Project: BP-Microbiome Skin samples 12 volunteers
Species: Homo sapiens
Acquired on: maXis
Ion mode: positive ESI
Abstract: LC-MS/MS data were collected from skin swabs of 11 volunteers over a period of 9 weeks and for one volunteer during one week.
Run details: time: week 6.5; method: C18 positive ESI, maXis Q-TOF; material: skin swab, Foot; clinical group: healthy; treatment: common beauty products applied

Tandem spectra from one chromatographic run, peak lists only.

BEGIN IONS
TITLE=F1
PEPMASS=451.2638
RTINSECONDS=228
140.069 36
198.085 40
215.126 40
229.127 44
230.151 42
269.047 39
289.181 36
331.101 38
360.242 44
402.108 45
411.015 54
448.786 54
449.244 55
451.264 100
END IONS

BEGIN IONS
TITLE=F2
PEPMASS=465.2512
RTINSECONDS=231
223.136 79
249.135 92
292.109 79
293.211 80
294.096 84
310.201 81
337.177 81
406.894 99
429.233 95
430.229 100
433.215 80
445.239 79
447.284 92
465.254 79
END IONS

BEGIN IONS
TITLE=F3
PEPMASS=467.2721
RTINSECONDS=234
111.082 35
121.068 26
125.097 25
133.086 28
139.053 27
140.042 22
155.085 25
245.054 23
262.936 22
390.109 22
427.023 28
456.730 25
465.266 30
467.274 100
END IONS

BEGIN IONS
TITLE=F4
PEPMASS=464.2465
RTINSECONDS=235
139.053 70
139.075 60
139.113 60
145.065 86
171.102 65
198.035 61
227.126 85
411.205 75
411.293 100
418.126 66
433.157 61
446.225 65
462.129 68
462.225 60
END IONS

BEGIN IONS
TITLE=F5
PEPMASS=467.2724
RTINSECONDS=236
121.040 23
139.051 27
175.054 14
189.138 10
233.077 11
245.148 12
259.124 10
317.151 10
358.245 13
423.277 16
438.769 12
450.219 11
465.260 26
467.275 100
END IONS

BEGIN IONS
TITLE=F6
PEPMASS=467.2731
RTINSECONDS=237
119.086 8
125.093 8
139.048 22
165.125 9
191.141 8
203.125 8
217.143 8
218.161 8
252.147 9
362.048 8
378.051 8
449.144 8
465.254 12
467.275 100
END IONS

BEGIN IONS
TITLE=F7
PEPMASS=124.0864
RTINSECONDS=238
91.029 64
97.029 62
100.972 13
104.032 60
105.005 38
117.028 23
124.085 100
END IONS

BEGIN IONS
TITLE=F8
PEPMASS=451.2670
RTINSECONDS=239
83.052 35
107.085 31
125.091 30
151.034 32
163.108 33
165.084 38
189.088 30
249.126 32
252.175 36
329.126 42
354.249 47
417.257 32
449.244 31
451.264 100
END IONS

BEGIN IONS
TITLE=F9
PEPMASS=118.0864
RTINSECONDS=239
113.517 25
118.087 100
END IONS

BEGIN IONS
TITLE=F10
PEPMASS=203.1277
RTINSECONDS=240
83.088 29
111.080 31
138.991 34
139.074 26
139.984 26
149.077 32
154.072 27
157.124 26
163.002 28
181.975 27
185.114 29
186.998 29
188.002 26
203.130 100
END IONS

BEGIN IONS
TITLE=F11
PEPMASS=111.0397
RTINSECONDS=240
87.006 80
88.021 55
100.030 86
109.021 100
END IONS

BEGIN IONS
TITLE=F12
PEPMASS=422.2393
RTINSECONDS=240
123.043 39
126.065 44
153.086 37
157.122 40
187.093 39
217.141 61
227.129 100
243.121 85
245.139 84
258.053 44
329.155 40
387.197 72
387.236 60
393.126 37
END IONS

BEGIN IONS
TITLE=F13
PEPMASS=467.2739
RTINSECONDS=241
121.040 78
139.049 48
157.119 41
173.084 42
184.068 94
227.126 57
242.293 40
251.170 42
429.298 39
431.230 86
431.270 44
449.280 49
465.244 100
465.272 79
END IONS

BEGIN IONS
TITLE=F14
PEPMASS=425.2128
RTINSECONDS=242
83.047 25
109.104 24
114.066 35
125.096 23
143.106 24
225.160 25
267.157 23
270.082 39
283.074 24
291.196 28
309.163 29
346.132 22
413.716 27
425.211 100
END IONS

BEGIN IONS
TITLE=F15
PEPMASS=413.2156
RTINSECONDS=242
108.091 19
153.091 16
163.114 26
171.108 23
179.102 18
192.077 20
211.174 16
223.137 18
237.107 19
245.135 20
257.172 16
320.132 23
379.199 20
413.215 100
END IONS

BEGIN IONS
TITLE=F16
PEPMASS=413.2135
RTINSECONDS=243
95.082 14
125.096 13
143.120 13
154.079 18
173.158 12
191.109 11
194.119 13
207.171 13
241.103 11
250.112 13
263.136 12
281.118 12
351.121 13
413.212 100
END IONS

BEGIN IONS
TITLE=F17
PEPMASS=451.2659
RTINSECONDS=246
127.114 34
139.049 100
143.089 38
176.131 38
181.046 48
193.925 34
245.138 51
297.090 34
305.183 35
396.198 36
448.344 34
449.252 70
449.321 34
451.266 37
END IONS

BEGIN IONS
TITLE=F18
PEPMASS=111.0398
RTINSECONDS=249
74.977 38
87.004 100
88.025 33
99.010 34
END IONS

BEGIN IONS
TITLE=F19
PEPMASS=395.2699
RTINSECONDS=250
87.108 15
118.086 100
119.090 25
167.145 14
223.139 16
233.129 13
256.825 22
285.179 16
329.180 13
350.205 13
353.726 12
359.243 15
373.097 13
393.241 15
END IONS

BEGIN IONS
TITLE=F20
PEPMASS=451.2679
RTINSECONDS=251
125.096 66
151.081 63
169.127 80
209.073 76
222.116 89
228.129 64
229.142 78
247.150 100
391.248 93
393.197 64
401.125 68
431.271 68
432.234 68
451.273 80
END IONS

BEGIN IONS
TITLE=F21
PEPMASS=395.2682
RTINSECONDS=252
118.087 100
119.089 16
125.091 15
143.087 22
183.104 17
215.182 14
221.122 17
231.084 19
231.129 22
299.188 21
321.047 16
359.258 16
360.201 16
387.709 18
END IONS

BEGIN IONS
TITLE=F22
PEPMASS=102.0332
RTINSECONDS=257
85.119 20
88.023 57
97.027 100
END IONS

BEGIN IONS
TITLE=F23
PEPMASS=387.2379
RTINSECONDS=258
154.089 45
164.115 57
171.100 61
213.108 53
229.103 56
246.054 59
258.088 50
265.079 49
285.128 48
325.196 43
351.210 44
372.298 64
385.271 44
387.244 100
END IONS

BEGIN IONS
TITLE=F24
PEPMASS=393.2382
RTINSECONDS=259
101.058 48
109.102 36
113.136 48
182.094 35
193.972 37
211.197 39
219.956 33
229.146 39
233.080 33
278.195 41
285.158 40
334.234 50
359.227 37
393.235 100
END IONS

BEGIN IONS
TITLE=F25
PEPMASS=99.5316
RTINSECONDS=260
90.528 52
99.533 100
END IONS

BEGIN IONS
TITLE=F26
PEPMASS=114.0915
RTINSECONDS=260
96.079 16
114.091 100
END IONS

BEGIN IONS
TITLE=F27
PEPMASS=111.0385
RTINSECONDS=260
79.019 99
79.072 8
87.002 95
95.026 54
96.011 64
97.029 46
97.044 39
99.012 100
100.103 13
105.013 46
109.015 44
111.038 36
END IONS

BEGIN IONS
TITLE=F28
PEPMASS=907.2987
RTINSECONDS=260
134.941 70
157.084 83
177.061 94
227.103 100
427.298 70
553.177 82
579.130 84
603.312 71
617.802 70
654.923 93
693.268 70
730.446 69
813.465 72
877.724 90
END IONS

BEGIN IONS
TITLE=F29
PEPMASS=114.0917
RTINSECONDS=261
98.937 7
114.091 100
END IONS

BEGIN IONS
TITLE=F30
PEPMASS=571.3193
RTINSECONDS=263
107.085 52
123.120 50
167.108 73
216.052 52
267.108 49
272.085 49
276.054 69
332.119 66
371.215 100
372.206 59
493.274 48
545.773 49
565.959 50
569.290 56
END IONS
